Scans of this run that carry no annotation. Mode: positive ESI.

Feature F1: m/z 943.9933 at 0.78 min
105.0330	8
249.0157	8
274.9873	9
420.4398	7
422.1578	10
438.8763	7
487.0886	6
608.0874	6
751.5431	7
772.1042	7
775.4833	7
929.1813	6
941.5001	6
943.9944	100

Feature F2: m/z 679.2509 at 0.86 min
164.0824	5
259.0858	5
274.1076	4
321.1319	4
325.1561	4
337.1057	49
338.1067	25
338.9767	5
339.1066	5
365.1349	100
365.2358	5
366.1399	24
367.1419	19
602.5598	4

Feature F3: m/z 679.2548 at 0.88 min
188.0675	6
205.0923	5
296.9749	5
337.1046	39
338.1051	10
339.1050	5
365.1341	100
366.1364	20
391.0657	5
418.9124	5
461.9246	5
465.1306	6
475.1704	5
525.9148	5

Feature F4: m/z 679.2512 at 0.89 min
337.1037	51
338.1082	12
365.1336	100
366.1391	26

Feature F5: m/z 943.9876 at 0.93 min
291.9597	9
303.1877	7
347.9522	8
393.0536	7
399.1948	9
419.1891	7
449.0723	10
472.8762	7
484.2537	8
685.9728	9
707.4565	8
760.7986	7
940.9844	6
943.9869	100

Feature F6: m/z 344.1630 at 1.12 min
105.0322	65
106.0367	10
163.0729	100
164.0796	21
165.0851	6
184.1008	5
214.1560	5
225.1039	6
236.0620	5
239.0220	6
258.1042	7
262.1026	6
286.2838	6
320.0709	7

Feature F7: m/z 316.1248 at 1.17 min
105.0319	22
149.0586	100
150.0622	15
177.0899	35
178.0919	6

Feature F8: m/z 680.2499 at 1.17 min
149.0622	6
191.9616	5
334.8930	5
337.1028	55
338.1098	20
365.1332	100
366.1367	38
367.1403	5
368.1481	5
369.2131	6
404.0674	5
414.8933	7
659.0554	5
661.0474	5

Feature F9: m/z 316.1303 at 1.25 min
105.0321	38
106.0356	21
107.0413	6
122.0338	6
127.0321	6
132.0988	6
149.0577	100
150.0605	24
177.0890	53
178.0941	9
179.0955	5
183.1003	6
209.0775	5
255.1011	8

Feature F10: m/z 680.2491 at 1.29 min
213.9844	4
235.0520	4
333.9295	5
337.1030	28
338.1080	13
365.1352	100
365.2546	5
366.1387	15
366.1823	5
381.2826	5
446.0017	5
573.1004	4
602.6279	6
652.5385	6

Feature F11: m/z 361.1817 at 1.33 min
84.0470	6
105.0332	44
106.0349	9
107.0413	5
116.0517	5
144.0787	5
151.1460	5
157.0790	4
160.9902	5
163.0735	100
164.0771	12
177.0909	5
311.8617	5
321.1087	5

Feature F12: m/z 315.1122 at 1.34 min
105.0318	49
106.0357	7
123.0411	5
133.0143	6
149.0293	6
149.0588	100
150.0602	18
163.1059	6
177.0468	4
177.0899	38
178.0901	10
227.1039	6
299.2539	5
313.1642	12

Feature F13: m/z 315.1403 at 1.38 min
105.0332	28
106.0378	5
149.0585	100
150.0609	21
151.0653	4
177.0888	40
178.0948	6
251.1756	4
281.1183	6
291.0364	5
299.1183	6
308.2420	5
313.1606	9
313.3053	5

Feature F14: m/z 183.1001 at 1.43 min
97.9668	33
99.0405	7
113.9621	9
123.0800	11
123.9653	7
125.0564	10
126.0615	6
137.9628	7
141.9577	27
147.9392	6
151.0311	8
165.0891	14
181.0816	14
183.0975	100

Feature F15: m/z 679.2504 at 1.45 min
127.0120	7
179.0366	7
337.1038	57
338.1064	15
339.1052	6
360.9473	7
361.1777	7
365.1335	100
366.1378	37
367.1265	5
388.8316	5
400.7572	5
467.0704	6
478.6957	6

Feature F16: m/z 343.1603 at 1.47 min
105.0313	34
106.0349	8
163.0733	100
164.0784	13
183.1023	15
309.1641	4

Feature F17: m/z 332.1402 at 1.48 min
105.0318	31
119.0239	6
122.0294	5
125.0612	6
147.0868	6
149.0584	100
149.1240	5
150.0618	8
151.0286	6
153.1249	7
201.1198	6
254.0764	5
295.1548	6
313.1925	6

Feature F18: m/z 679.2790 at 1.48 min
191.8818	4
294.1378	5
337.1036	44
337.1526	5
338.1053	14
362.0586	6
365.1330	100
366.1386	19
366.2113	5
366.2699	4
367.1386	4
585.5275	5
642.7534	5
650.6812	5

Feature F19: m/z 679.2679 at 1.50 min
105.0003	7
153.8836	6
183.0034	6
243.0005	7
313.1023	6
337.1008	95
338.1069	10
339.1085	9
355.1201	7
365.1348	100
366.1357	31
367.1437	10
379.0189	7
437.0952	7

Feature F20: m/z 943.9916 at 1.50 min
286.0147	7
353.9260	7
373.4427	8
378.3496	5
428.4553	6
511.8620	7
601.2525	7
603.0429	6
604.5671	7
639.0189	6
697.9382	6
824.2895	5
940.9750	17
943.9938	100

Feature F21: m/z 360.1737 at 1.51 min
105.0320	42
106.0381	4
163.0736	100
164.0799	12
343.1525	13

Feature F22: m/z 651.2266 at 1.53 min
105.0329	7
160.9851	7
177.0893	6
183.0949	6
255.0344	7
265.0560	6
337.1026	100
338.1037	19
339.1033	6
345.8525	6
365.1369	15
408.0175	6
629.5954	6
639.0290	7

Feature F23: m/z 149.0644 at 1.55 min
99.0290	30
105.0320	100
110.0071	25
130.9633	27
138.0296	34

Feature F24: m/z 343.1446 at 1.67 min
105.0319	38
163.0741	100
164.0782	12
165.0820	5
327.0727	5

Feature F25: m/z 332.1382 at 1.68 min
105.0334	19
106.0387	8
124.0495	6
146.9880	6
149.0576	100
150.0641	15
199.0417	5
209.0546	5
239.0682	5
257.0609	6
266.9530	6
283.0916	7
304.1682	6
330.1475	5

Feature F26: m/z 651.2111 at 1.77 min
149.0537	7
260.0180	7
292.0923	7
337.1031	100
338.1032	25
338.1465	8
365.1374	10
375.0237	7
391.0264	8
394.9637	8
465.1735	7
595.6063	7
629.5483	7
638.5520	7

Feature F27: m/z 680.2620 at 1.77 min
149.0586	4
164.0800	5
327.1633	6
337.1035	62
337.2221	5
338.1074	15
339.1123	7
365.1339	100
366.1366	29
367.1389	8
385.2335	4
387.2457	5
413.1137	5
457.1470	5

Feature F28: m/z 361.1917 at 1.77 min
105.0318	26
163.0738	100
164.0763	11
203.0644	6
361.1931	5

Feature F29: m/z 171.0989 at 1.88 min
116.0581	6
126.0303	7
127.0367	7
132.0030	13
133.9286	6
135.0792	7
135.1185	7
141.0555	16
142.0859	7
146.0567	6
151.0385	11
151.0678	10
169.0460	24
171.0970	100

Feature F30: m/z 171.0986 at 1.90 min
99.0390	4
109.0279	8
109.0665	5
111.1151	4
112.0433	5
115.0516	4
123.0793	5
132.0042	6
138.0437	6
141.0531	17
155.1074	5
160.0608	5
169.0466	18
171.0984	100

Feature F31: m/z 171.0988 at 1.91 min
95.0827	6
109.0279	8
111.0439	7
113.0917	5
123.0826	5
130.0110	8
130.9452	4
135.0769	7
141.0531	13
142.0599	5
153.9972	4
169.0480	28
169.0742	4
171.0985	100

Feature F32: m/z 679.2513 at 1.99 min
292.1025	5
321.2033	5
337.1032	63
338.1026	13
338.1473	4
355.0605	5
365.1340	100
365.2246	5
366.1362	24
367.1362	6
391.0894	5
445.1796	5
542.4150	4
554.1134	4

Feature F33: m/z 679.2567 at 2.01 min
163.0680	5
211.9710	5
241.0397	5
290.9958	5
327.1633	5
337.1042	57
338.1053	17
364.7194	6
365.1333	100
366.1385	35
367.1432	11
382.1103	5
388.1813	5
471.0839	5

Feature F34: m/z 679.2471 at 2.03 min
190.9742	5
203.0758	5
281.0704	5
288.1473	4
337.1026	50
338.1056	15
343.1074	4
354.1732	4
365.1334	100
366.1374	18
367.1395	5
497.2196	5
499.2255	6
652.0618	9

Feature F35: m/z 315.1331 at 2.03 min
105.0328	38
124.0517	6
125.8340	6
149.0582	100
155.0673	6
177.0889	21
178.0936	9
179.0323	11
199.1484	6
209.0863	8
259.1372	6
263.0818	12
281.0970	7
313.1585	18

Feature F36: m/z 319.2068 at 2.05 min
113.0685	7
135.0112	7
135.9703	8
171.0984	100
172.1016	19
177.0842	11
178.0963	13
194.0551	7
195.0628	8
215.0912	7
223.0864	7
262.8792	7
264.1701	8
273.0654	7

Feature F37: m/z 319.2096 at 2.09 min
107.0496	7
151.0374	6
167.0706	10
171.0981	100
172.1029	22
179.0661	6
196.0649	7
197.0755	9
198.0530	6
223.0953	11
227.0923	14
251.1003	7
259.1245	7
260.9070	7

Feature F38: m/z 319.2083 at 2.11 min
155.1070	5
171.0541	5
171.0975	100
172.0993	14
173.0976	5
177.0869	11
178.0974	6
194.0112	5
209.0760	7
221.0333	5
225.0208	7
263.0934	12
282.0981	6
317.0836	7

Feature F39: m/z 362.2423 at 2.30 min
105.0319	57
106.0370	7
157.0916	7
163.0743	100
164.0771	19
208.1071	7
243.0945	15
280.0780	7
281.0804	9
321.1055	12
333.2145	8
347.1369	7
360.1359	8
362.2391	25

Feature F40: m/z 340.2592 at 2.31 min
89.0590	8
105.0316	48
128.0651	9
139.0406	8
151.0483	8
163.0739	100
181.0455	14
191.1446	8
215.0124	8
242.0996	10
322.2490	17
337.0999	13
338.1074	32
340.2579	40

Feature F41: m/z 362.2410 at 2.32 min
105.0327	40
106.0375	6
139.0383	6
149.0538	6
163.0738	100
164.0766	30
165.0688	9
213.1594	6
272.1069	6
303.1013	6
316.0999	6
321.1080	11
343.2363	7
362.2410	44

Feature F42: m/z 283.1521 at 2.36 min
97.0997	11
120.0826	11
162.9004	11
188.9956	9
189.9918	9
219.0336	10
225.0384	10
242.0717	11
249.1481	10
265.1394	15
267.0504	9
281.0941	17
281.1408	23
283.1490	100

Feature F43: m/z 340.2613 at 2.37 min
105.0327	25
141.0475	8
163.0735	100
163.1481	8
213.1593	7
243.1122	8
315.1179	9
316.0786	8
322.2402	13
323.2421	11
329.7034	7
337.1029	14
338.1074	47
340.2571	19

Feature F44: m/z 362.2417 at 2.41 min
105.0320	40
106.0359	17
163.0736	97
164.0765	9
192.0775	6
203.0871	6
232.0746	7
243.0982	8
250.0899	8
261.0819	6
321.1071	7
322.1134	7
356.1477	6
362.2415	100

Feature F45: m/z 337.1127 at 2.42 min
114.0897	39
150.0578	33
185.9848	39
189.0557	31
227.1699	33
244.0741	36
250.0741	40
272.0937	31
278.0221	31
298.0906	49
312.9301	37
322.2449	100
335.1042	42
335.2139	55

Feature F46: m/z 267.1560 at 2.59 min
115.0532	15
129.0668	8
131.0817	10
141.0693	9
145.0630	12
159.0784	8
207.1001	11
219.1026	14
231.1055	9
231.1319	11
249.1100	100
250.1122	31
265.1408	18
267.1546	41

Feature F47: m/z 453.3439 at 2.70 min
98.9776	5
114.0902	23
124.0738	5
181.0497	12
182.0510	7
208.1827	5
209.1617	13
227.0923	7
243.1338	5
317.0548	6
407.1546	5
435.3258	11
451.2237	6
453.3419	100

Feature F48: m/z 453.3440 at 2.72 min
96.0802	11
113.1054	13
114.0896	19
207.0586	6
209.1625	13
227.0929	9
227.1709	6
267.1608	4
321.2707	5
325.0928	5
375.1466	5
435.3337	7
436.3316	7
453.3418	100

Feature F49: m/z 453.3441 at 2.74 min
98.0954	4
113.1053	4
114.0899	22
167.0703	3
181.0490	6
208.1815	3
209.1611	6
210.1629	4
226.1847	3
227.0852	5
322.2417	4
435.3299	14
436.3352	3
453.3413	100

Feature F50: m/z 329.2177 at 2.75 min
105.0317	19
115.0877	7
149.0573	55
191.0784	8
207.0614	20
211.0744	12
237.0864	13
285.2721	8
287.1288	7
293.1089	8
293.1497	8
311.1288	9
327.0786	9
329.2167	100

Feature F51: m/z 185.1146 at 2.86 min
100.9295	5
107.0866	5
125.9879	6
127.0770	6
139.1062	10
145.0134	7
149.0974	5
151.0678	6
155.0747	5
163.1136	5
165.0929	9
167.1039	7
183.0990	9
185.1142	100

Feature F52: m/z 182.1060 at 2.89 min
107.0693	13
163.1317	100
164.1339	14
182.1044	66

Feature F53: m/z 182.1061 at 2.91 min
107.0694	17
163.1320	100
164.1358	10
182.1051	33

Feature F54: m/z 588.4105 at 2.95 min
105.0676	2
109.0687	2
121.0235	2
153.0536	2
197.0970	2
247.0868	3
427.1971	2
453.6806	2
486.9042	2
558.5305	2
563.1824	2
570.3967	2
581.1245	2
588.4073	100

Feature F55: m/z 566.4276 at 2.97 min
107.0475	7
114.0904	36
115.0494	7
152.0860	8
191.1512	8
205.0922	8
209.1606	12
210.1643	13
227.1713	12
267.1554	7
305.1398	8
337.1058	14
365.1384	9
566.4269	100

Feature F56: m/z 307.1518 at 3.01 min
98.9717	6
116.0581	6
124.9901	7
133.0190	8
135.1231	7
161.0659	6
162.9588	7
183.0681	7
202.0750	8
223.0090	6
247.0869	8
267.1219	7
305.1312	16
307.1492	100

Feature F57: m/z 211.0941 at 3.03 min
99.0437	7
105.0352	15
122.1062	8
123.0770	10
123.1167	8
149.0573	29
149.0948	12
167.0706	21
168.0681	10
177.0512	19
191.0692	10
202.0993	8
209.1168	7
211.0925	100

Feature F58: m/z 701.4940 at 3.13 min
105.0313	8
144.0835	9
147.0772	8
151.0726	8
163.0756	8
347.1071	8
349.2290	8
429.2581	8
450.2695	8
553.3224	9
607.6410	8
643.3585	9
699.1205	9
701.4927	100

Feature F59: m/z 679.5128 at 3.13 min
114.0896	17
181.0444	13
211.0716	14
226.1932	14
335.1837	10
337.1034	67
338.1017	13
339.1036	11
351.1786	9
365.1339	100
366.1343	23
367.1440	9
367.2083	9
368.2065	9

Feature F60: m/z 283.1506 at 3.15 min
93.0713	14
97.0996	9
105.0321	8
116.0602	7
127.1128	8
139.0054	8
161.0634	8
171.1085	7
181.0587	7
221.0892	10
235.1344	9
240.1268	8
253.0823	15
283.1505	100

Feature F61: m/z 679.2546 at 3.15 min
189.0830	7
237.1171	7
286.1157	7
299.1612	7
311.1775	7
318.0965	7
335.1835	8
337.1020	64
338.1018	25
365.1338	100
366.1393	21
367.2068	8
530.1588	7
563.0124	8

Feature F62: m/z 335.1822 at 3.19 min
93.0733	17
105.0310	15
106.0338	15
145.0278	17
149.0571	25
150.0665	27
151.0657	15
189.9863	16
244.1176	17
245.1904	17
292.2044	16
333.1737	23
333.2362	16
335.1794	100

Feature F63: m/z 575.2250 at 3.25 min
233.0797	13
275.0829	4
365.1339	100
365.1841	7
366.1365	33
367.1470	8

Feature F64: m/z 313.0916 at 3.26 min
105.0004	9
105.0327	34
109.0613	8
124.0459	8
126.0593	12
133.0603	8
143.0021	10
149.0580	100
151.0369	31
177.0902	38
183.0815	9
279.1381	17
293.1703	10
295.0758	18

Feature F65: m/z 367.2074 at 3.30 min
251.1233	14
309.1665	6
349.1992	4
365.1349	100
365.1885	6
367.2075	28

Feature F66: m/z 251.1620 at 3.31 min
120.9907	7
143.0772	8
147.1134	6
160.0708	7
168.9465	6
177.0868	7
185.0803	8
185.9278	6
193.0955	7
197.0524	7
208.0698	7
241.0551	8
249.1450	10
251.1609	100

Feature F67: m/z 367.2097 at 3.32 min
251.1231	14
309.1652	9
365.1338	100
365.1913	7
367.2066	23

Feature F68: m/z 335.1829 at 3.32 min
149.0594	35
150.0612	47
157.1189	14
161.0583	11
182.0714	11
195.0620	12
198.0668	15
288.1303	13
297.1564	11
299.1888	12
300.1938	11
315.1567	12
333.2044	18
335.1819	100

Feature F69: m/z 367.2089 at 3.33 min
251.1226	12
309.1644	8
365.1345	100
365.1944	12
367.2059	20

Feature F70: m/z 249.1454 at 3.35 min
103.0557	7
115.0430	7
121.0300	6
154.0563	8
176.0828	7
179.0606	8
179.0792	7
191.1040	8
200.1125	7
206.0700	6
218.0578	7
219.0832	6
220.0882	7
249.1446	100

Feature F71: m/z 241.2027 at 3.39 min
105.0358	6
124.1148	5
134.0690	4
173.0504	6
184.0889	8
191.1390	6
192.0802	4
195.0370	4
199.0080	4
207.1367	5
237.0609	5
239.1257	8
239.1613	5
241.2020	100

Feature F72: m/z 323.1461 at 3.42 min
108.0433	6
120.9819	7
139.0734	9
179.1058	6
181.0443	11
187.0790	8
205.1236	6
243.1785	6
281.1756	6
288.1640	10
304.1994	7
321.1073	7
321.1649	13
323.1451	100

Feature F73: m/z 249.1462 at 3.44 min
94.0656	5
116.0474	6
148.0843	6
148.9760	5
175.1396	6
191.0605	9
204.1423	6
205.0296	6
209.0603	6
219.0748	6
232.0987	5
237.1018	6
247.2399	5
249.1434	100

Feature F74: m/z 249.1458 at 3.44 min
145.1139	5
153.0069	4
165.0210	4
180.1077	4
191.1455	4
208.0411	4
212.1707	4
225.9968	5
227.1040	4
231.1747	5
232.0715	4
238.1039	4
247.1325	8
249.1454	100

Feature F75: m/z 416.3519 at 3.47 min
172.1218	8
175.0713	8
180.0811	8
191.1088	8
205.1180	8
211.1279	9
243.1259	8
245.0722	8
247.0682	8
293.1807	8
307.1959	8
361.2233	12
361.7525	8
416.3477	100

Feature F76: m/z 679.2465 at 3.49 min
153.0537	7
175.0766	6
181.0481	10
244.1376	6
307.0984	6
335.1813	9
337.1024	63
338.1042	9
365.1346	100
366.1373	27
367.1972	7
369.9665	7
507.2938	7
666.6060	6

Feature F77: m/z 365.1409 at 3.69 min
139.0734	14
141.1632	12
144.1074	19
163.0730	13
191.0703	12
195.0971	100
234.0930	14
243.0925	23
247.0837	17
277.0450	12
278.1427	17
331.1345	12
363.1711	15
363.2084	23

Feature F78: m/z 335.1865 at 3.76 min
105.0323	23
120.0761	16
149.0597	22
150.0645	22
151.0972	10
163.0781	10
177.1212	8
195.1037	17
251.8757	8
253.0920	8
305.0878	10
307.2447	9
320.1423	8
335.1815	100

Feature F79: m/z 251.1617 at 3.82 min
121.0950	7
123.0772	6
125.1303	7
133.9701	7
166.1237	6
185.0615	6
191.1034	11
211.0921	6
224.1091	6
231.1307	6
233.0707	6
239.2345	7
249.1430	8
251.1590	100

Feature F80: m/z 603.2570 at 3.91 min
117.0671	8
135.0737	8
162.1022	10
178.0566	9
195.1011	8
260.1497	9
337.1019	9
365.1324	100
366.1394	26
389.1576	12
498.5952	8
518.9943	8
530.6173	8
583.2839	8

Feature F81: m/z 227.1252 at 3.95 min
106.0728	4
109.0667	4
128.9532	3
143.9930	3
145.9285	3
149.0589	14
163.9375	6
173.0360	4
191.1199	4
199.0531	4
207.1353	8
209.1518	3
225.0446	4
227.1252	100

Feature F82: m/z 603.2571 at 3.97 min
261.1089	24
262.1107	6
365.1359	100
366.1366	33
367.1387	6

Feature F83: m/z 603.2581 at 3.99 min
261.1088	12
365.1349	100
366.1382	20
367.1372	8

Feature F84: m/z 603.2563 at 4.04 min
129.0909	4
261.1085	39
262.1114	5
315.1711	4
358.0602	4
365.1339	100
366.1379	29
368.1447	5

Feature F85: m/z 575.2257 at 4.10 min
114.0919	6
125.0569	6
184.0028	5
218.0374	5
231.0853	6
261.1074	41
262.1078	14
337.1027	100
337.1558	7
338.1042	25
339.1106	7
365.1359	9
367.1231	6
381.2326	9

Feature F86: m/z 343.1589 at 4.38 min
105.0327	44
106.0379	5
112.9459	6
137.0538	5
141.0924	6
163.0743	100
164.0767	19
165.0824	7
187.0318	6
225.1101	5
261.8164	5
271.1337	5
307.1890	9
325.1671	6

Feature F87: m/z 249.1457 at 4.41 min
95.0826	7
107.0805	7
123.1124	9
134.1036	8
137.0900	7
157.0692	7
162.0920	8
185.1345	8
186.1177	9
229.0708	8
230.0408	9
247.0838	7
247.1281	46
249.1440	100

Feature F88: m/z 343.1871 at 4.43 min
105.0323	36
143.0103	4
163.0746	100
164.0770	15
165.0798	4
199.0696	7
243.0971	16
249.1930	4
289.1810	7
340.6776	4
341.2319	5
341.2674	8
343.1849	11

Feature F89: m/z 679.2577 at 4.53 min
129.1021	5
267.1513	5
319.8614	4
337.1024	58
338.1067	10
338.1648	5
343.6821	4
362.2216	4
365.1353	100
365.1953	5
366.1380	33
367.1414	9
677.3820	4

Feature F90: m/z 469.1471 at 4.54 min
123.9853	2
153.0906	2
233.0781	3
261.1047	3
293.2148	2
317.1153	2
319.1578	3
323.1210	3
417.0550	2
435.2675	2
437.2660	3
466.2508	3
467.2666	3
469.1450	100

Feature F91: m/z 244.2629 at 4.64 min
105.0310	8
113.0621	9
123.1146	12
159.0688	8
163.0766	10
171.0956	8
181.0321	8
183.0670	8
189.1252	8
207.1341	11
220.1296	7
221.0420	8
223.1189	8
244.2617	100

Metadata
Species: Homo sapiens
Acquired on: maXis
Material: skin swab
Data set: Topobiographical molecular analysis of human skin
